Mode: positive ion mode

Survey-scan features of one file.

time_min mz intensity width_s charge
5.50 253.633 5.7e3 3 -
5.50 302.305 4.1e4 2 1
5.51 457.230 1.3e4 3 1
5.51 279.096 4.8e4 1 -
5.51 298.045 3.1e4 2 -
5.51 88.953 2.2e4 3 -
5.51 188.919 1.1e4 1 -
5.51 231.908 7.5e3 33 -
5.51 273.956 5.9e3 2 -
5.51 280.095 5.0e3 2 -
5.52 81.521 2.3e4 108 -
5.52 167.012 1.7e4 116 -
5.52 539.210 1.4e4 3 1
5.52 151.035 5.8e3 31 -
5.53 236.640 6.0e3 2 2
5.53 258.278 5.3e3 2 -
5.54 477.250 5.2e3 3 -
5.54 531.271 5.2e3 3 1
5.54 318.299 1.3e4 3 1
5.55 272.200 1.6e4 3 -
5.56 459.379 5.9e3 3 1
5.56 165.047 5.1e3 4 -
5.57 126.989 4.8e3 30 -
5.59 455.386 7.7e3 3 1
5.59 455.381 8.6e3 2 1
5.59 239.962 7.7e3 3 -
5.60 426.261 6.2e3 3 1
5.61 382.317 1.5e4 3 1
5.61 175.132 7.8e3 3 -
5.61 165.046 4.8e3 22 -
5.62 321.130 5.3e3 3 -
5.62 552.261 1.5e4 2 1
5.62 468.531 1.5e4 2 -
5.62 262.637 1.1e4 3 -
5.62 295.608 8.6e3 3 2
5.62 149.059 6.9e3 3 -
5.62 282.277 5.2e3 2 -
5.62 569.251 4.8e3 3 -
5.63 490.290 3.9e4 3 1
5.63 450.290 4.7e3 3 -
5.64 236.640 2.1e4 3 2
5.64 227.633 1.1e4 3 2
5.64 472.275 1.0e4 2 1
5.64 396.309 7.7e3 3 1
5.64 339.266 7.3e3 3 1
5.64 431.244 6.9e3 3 1
5.64 263.201 1.8e4 2 -
5.64 227.636 9.5e3 3 2
5.64 477.253 7.6e3 3 -
5.66 350.255 5.2e3 5 -
5.67 518.322 2.5e4 2 1
5.67 278.638 7.1e3 3 -
5.68 266.638 1.6e4 3 -
5.68 516.306 6.3e3 3 -
5.69 542.322 5.1e3 3 1
5.70 228.267 3.7e4 3 1
5.70 272.933 7.8e3 29 -
5.72 239.966 8.2e3 12 -
5.72 300.289 4.3e4 3 1
5.72 322.270 1.8e4 3 1
5.72 264.268 7.7e3 3 -
5.73 284.292 1.1e4 3 1
5.73 252.269 9.5e3 3 1
5.74 149.058 1.5e4 3 1
5.76 358.167 6.7e3 3 -
5.76 363.148 5.3e3 3 -
5.76 416.337 1.5e4 3 1
5.77 245.615 6.6e3 3 2
5.77 447.180 7.7e3 3 1
5.77 490.220 5.2e3 3 1
5.77 474.259 5.1e3 2 -
5.78 374.317 1.2e4 3 1
5.79 242.282 7.7e3 4 1
5.80 513.297 8.3e3 2 2
5.80 300.626 7.0e3 4 -
5.80 532.275 5.6e3 3 1
5.80 494.550 4.7e4 3 1
5.80 578.276 3.2e4 3 1
5.80 308.616 1.7e4 3 2
5.80 258.650 1.1e4 4 2
5.80 595.266 1.0e4 3 -
5.80 275.644 9.9e3 4 2
5.80 494.727 7.4e3 2 -
5.80 476.313 7.2e3 4 1
5.80 317.110 5.5e3 3 2
5.81 337.105 5.7e3 14 -
5.82 258.278 9.4e3 3 1
5.83 255.193 4.9e4 3 1
5.83 482.324 1.9e4 3 1
5.83 304.300 1.3e4 3 1
5.83 255.942 9.8e3 3 -
5.83 399.769 6.2e3 30 2
5.84 277.236 1.4e4 3 1
5.84 322.294 9.4e3 3 1
5.85 255.945 1.1e4 5 -
5.85 343.245 4.2e4 3 1
5.86 321.264 2.4e4 3 -
5.86 511.157 1.4e4 3 1
5.86 325.197 5.1e3 3 -
5.86 527.133 8.6e3 3 -
5.87 659.249 4.7e3 4 1
5.87 302.305 2.6e4 3 1
5.87 284.295 7.0e3 3 1
5.88 337.270 9.1e3 3 -
5.88 478.294 2.1e4 3 1
5.88 337.275 9.0e3 3 -
5.88 355.207 5.5e3 3 -
5.89 415.353 1.3e4 3 1
5.89 361.272 8.5e3 5 1
5.90 502.295 1.4e4 3 1
5.91 542.321 2.3e4 2 1
5.91 604.293 1.0e4 3 1
5.91 321.623 6.7e3 3 -
5.91 240.099 5.3e3 1 -
5.91 319.192 4.9e3 3 -
5.91 520.575 4.8e3 2 -
5.91 279.647 4.8e4 3 2
5.91 319.196 4.8e3 4 -
5.92 544.338 2.7e4 3 1
5.92 291.646 8.7e3 3 2
5.93 291.196 9.9e3 3 -
5.93 442.353 6.3e3 5 1
5.94 165.046 4.9e3 20 2
5.94 255.945 1.0e4 8 -
5.94 239.966 7.3e3 17 -
5.95 399.331 7.8e3 2 -
5.95 269.643 6.6e3 3 -
5.96 260.638 3.3e4 3 2
5.96 504.306 1.5e4 4 1
5.96 566.276 8.1e3 3 1
5.96 269.647 5.8e3 3 -
5.96 302.614 4.8e3 2 -
5.97 526.292 1.6e4 3 1
5.98 761.586 6.8e3 50 -
5.98 568.337 4.7e4 3 1
5.98 303.646 1.2e4 2 2
5.98 302.213 1.1e4 3 1
5.98 579.290 7.5e3 4 1
5.98 635.253 6.5e3 4 1
5.99 473.198 3.0e4 3 1
5.99 258.623 2.3e4 3 2
5.99 500.273 2.1e4 3 1
5.99 337.273 1.7e4 3 1
5.99 516.241 1.6e4 2 1
5.99 460.280 1.2e4 2 -
5.99 497.197 9.9e3 3 1
5.99 478.514 8.0e3 2 -
5.99 524.276 7.9e3 3 -
5.99 349.102 6.3e3 5 2
5.99 540.237 4.8e3 1 -
6.00 659.250 2.9e4 4 1
6.00 643.280 2.5e4 4 1
6.00 479.186 1.4e4 3 -
6.00 361.272 1.3e4 4 1
6.00 455.187 7.9e3 4 -
6.01 457.398 9.7e3 3 1
6.01 518.288 9.1e3 2 2
6.01 508.339 5.7e3 3 -
6.01 298.045 3.0e4 3 -
6.01 101.951 1.2e4 1 -
6.01 316.055 1.1e4 2 -
6.01 188.919 1.1e4 2 -
6.01 151.035 8.2e3 24 -
6.02 330.127 2.9e4 4 2
6.02 314.304 8.6e3 3 -
6.02 319.196 7.8e3 3 1
6.02 530.291 5.3e3 2 2
6.02 283.657 4.9e3 3 -
6.02 271.660 4.3e4 3 2
6.02 520.870 3.9e4 2 1
6.02 558.294 3.8e4 2 1
6.02 321.624 3.7e4 3 2
6.02 542.558 3.3e4 2 -
6.02 621.287 2.9e4 3 1
6.02 483.246 2.8e4 3 1
6.02 459.355 2.8e4 3 -
6.02 627.296 1.9e4 3 1
6.02 313.634 1.4e4 3 2
6.02 551.313 1.4e4 3 2
6.02 521.985 1.3e4 2 -
6.02 589.791 1.1e4 2 1
6.02 588.313 1.0e4 3 1
6.02 550.302 8.5e3 2 2
6.02 531.326 7.5e3 3 2
6.02 319.192 7.2e3 3 1
6.02 761.592 7.1e3 4 -
6.02 240.099 6.8e3 2 -
6.02 581.798 6.2e3 3 2
6.02 544.577 5.5e3 2 -
6.02 327.076 5.2e3 3 -
6.02 283.661 5.2e3 3 -
6.02 372.528 5.1e3 2 3
6.02 626.273 5.1e3 3 -
6.03 437.377 5.2e3 3 1
6.04 436.283 1.3e4 4 -
6.05 472.342 9.8e3 3 1
6.07 184.003 1.0e4 7 -
6.09 330.335 4.7e4 3 1
6.09 255.942 9.7e3 3 -
6.10 255.945 1.0e4 12 -
